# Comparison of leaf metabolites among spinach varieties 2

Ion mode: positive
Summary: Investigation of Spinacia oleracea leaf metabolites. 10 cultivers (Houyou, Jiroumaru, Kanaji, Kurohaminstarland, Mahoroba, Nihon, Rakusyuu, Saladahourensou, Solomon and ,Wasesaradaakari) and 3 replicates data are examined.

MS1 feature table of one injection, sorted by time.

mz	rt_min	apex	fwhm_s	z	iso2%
378.031	35.93	4.1e4	10	-	-
270.146	35.93	4.0e4	21	-	-
235.181	35.96	5.8e5	19	1	-
691.014	35.96	1.1e5	13	-	-
921.337	35.96	6.9e4	8	-	-
502.562	35.96	6.3e4	10	-	-
394.873	35.96	6.2e4	25	-	-
236.184	35.96	5.7e4	26	-	-
541.617	35.96	5.6e4	17	-	-
359.737	35.96	5.1e4	21	-	-
1092.314	35.96	5.0e4	19	2	-
551.352	35.96	4.5e4	24	-	-
425.245	35.96	4.4e4	15	-	-
189.018	35.96	4.1e4	17	-	-
1080.548	35.96	3.8e4	8	-	-
1118.721	35.98	1.4e5	26	1	28
552.817	35.98	8.3e4	14	-	-
552.825	35.98	8.2e4	10	-	-
614.250	35.98	7.9e4	9	-	-
460.682	35.98	5.6e4	23	-	-
394.878	35.98	5.5e4	9	-	-
460.690	35.98	5.4e4	9	-	-
502.569	35.98	5.0e4	10	-	-
539.596	35.98	4.7e4	19	-	-
368.549	35.98	4.2e4	16	-	-
215.843	35.98	4.1e4	23	-	-
1148.596	36.01	1.3e5	11	2	-
691.037	36.01	8.2e4	12	-	-
552.837	36.01	6.6e4	11	-	-
502.577	36.01	4.9e4	17	-	-
359.734	36.01	3.8e4	32	-	-
677.375	36.04	9.1e5	9	1	9
614.239	36.04	1.0e5	13	-	-
1285.645	36.04	1.0e5	9	1	48
691.022	36.04	9.8e4	16	-	-
1353.738	36.04	9.2e4	6	-	-
497.311	36.04	8.1e4	7	-	-
614.229	36.04	7.3e4	21	-	-
425.248	36.04	6.4e4	15	-	-
921.345	36.04	5.5e4	15	-	-
394.867	36.04	4.6e4	19	-	-
269.804	36.04	4.0e4	23	-	-
694.401	36.08	2.8e5	9	1	-
659.364	36.08	2.0e5	9	1	-
515.322	36.08	7.6e4	9	1	-
552.808	36.08	6.2e4	36	-	-
1370.763	36.08	4.5e4	9	1	-
677.355	36.08	4.0e4	9	-	-
762.211	36.33	5.0e4	10	1	68
1232.353	36.36	8.5e4	12	3	-
809.395	36.36	6.1e4	23	-	-
823.374	36.49	1.1e5	56	1	12
235.181	36.55	1.7e5	14	-	-
487.291	36.61	5.1e4	8	1	-
614.245	36.61	4.7e4	18	-	-
504.317	36.61	4.7e4	7	-	-
789.734	36.61	4.3e4	13	-	-
921.354	36.61	3.9e4	17	-	-
614.235	36.64	7.2e4	26	-	-
469.280	36.64	5.0e4	12	-	-
552.808	36.66	6.5e4	17	-	-
425.240	36.66	4.8e4	12	-	-
253.087	36.69	2.1e6	6	1	2
614.228	36.69	8.5e4	10	-	-
691.005	36.69	8.4e4	15	-	-
394.866	36.69	6.7e4	8	-	-
789.716	36.69	6.7e4	15	-	-
1381.958	36.69	6.0e4	12	-	-
1105.583	36.69	5.6e4	12	-	-
460.676	36.69	5.3e4	15	-	-
502.553	36.69	4.9e4	17	-	-
921.328	36.69	4.6e4	15	-	-
1148.597	36.69	4.5e4	13	2	-
1097.714	36.69	4.0e4	8	-	-
505.165	36.72	2.5e5	8	1	-
929.451	36.72	6.7e4	8	1	-
552.819	36.72	4.5e4	17	-	-
394.863	36.72	4.3e4	18	-	-
126.543	36.72	3.9e4	12	-	-
253.087	36.75	2.1e6	12	1	2
677.374	36.75	1.2e6	10	1	7
694.401	36.75	3.0e5	13	1	11
515.322	36.75	2.1e5	10	1	-
1353.737	36.75	1.7e5	8	1	27
1370.764	36.75	7.8e4	8	1	-
659.364	36.75	7.3e4	12	-	-
691.019	36.75	5.7e4	13	-	-
353.269	36.75	5.5e4	12	-	-
1285.644	36.75	4.7e4	12	1	-
253.087	36.80	8.7e5	7	-	-
235.181	36.80	1.3e5	14	-	-
235.181	36.95	1.5e5	26	-	-
541.281	37.01	6.6e4	39	-	-
476.278	37.16	9.8e4	11	1	-
487.291	37.19	1.9e5	11	1	-
235.181	37.19	1.3e5	15	-	-
504.317	37.19	1.2e5	11	1	-
599.410	37.25	7.6e4	14	1	-
364.322	37.46	6.5e5	10	1	-
614.234	37.46	4.0e4	26	-	-
